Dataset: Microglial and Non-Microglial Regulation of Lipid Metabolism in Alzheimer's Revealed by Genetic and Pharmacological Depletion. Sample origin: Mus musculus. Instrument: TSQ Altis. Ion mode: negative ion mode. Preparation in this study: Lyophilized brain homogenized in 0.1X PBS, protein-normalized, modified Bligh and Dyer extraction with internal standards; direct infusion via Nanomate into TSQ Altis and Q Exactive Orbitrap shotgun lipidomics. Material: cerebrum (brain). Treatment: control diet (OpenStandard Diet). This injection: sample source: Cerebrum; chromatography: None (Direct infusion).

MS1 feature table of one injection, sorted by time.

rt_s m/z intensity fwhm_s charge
2 607.5 1.3e4 4 -
3 643.2 8.3e3 3 -
4 669.7 1.2e4 3 -
4 968.0 1.1e4 4 -
5 647.2 6.6e3 3 -
5 978.7 9.9e3 2 -
7 957.1 8.7e3 3 -
7 653.7 5.7e3 5 -
9 911.1 1.2e4 2 -
9 930.8 1.2e4 5 -
10 989.5 9.6e3 5 -
10 998.4 1.2e4 3 -
10 624.1 9.6e3 5 -
11 921.7 7.6e3 5 -
12 988.4 1.2e4 4 -
12 934.9 1.1e4 4 -
12 875.4 1.0e4 7 -
12 955.8 1.2e4 6 -
12 670.5 1.1e4 3 -
12 993.4 5.3e3 4 -
13 644.6 9.8e3 6 -
13 565.6 7.4e3 4 -
13 873.6 1.1e4 3 -
13 577.6 8.6e3 4 -
14 935.7 1.0e4 4 -
14 696.6 8.1e3 5 -
14 645.9 7.8e3 4 -
14 609.3 7.6e3 4 -
15 531.6 1.2e4 4 -
15 742.3 1.2e4 6 -
15 955.1 1.2e4 4 -
15 933.5 8.6e3 4 -
15 565.0 1.1e4 5 -
15 552.7 9.9e3 4 -
15 672.5 5.1e3 4 -
16 522.1 9.6e3 4 -
16 997.7 6.1e3 4 -
16 959.5 5.9e3 3 -
16 549.3 1.3e4 4 -
16 519.9 1.2e4 4 -
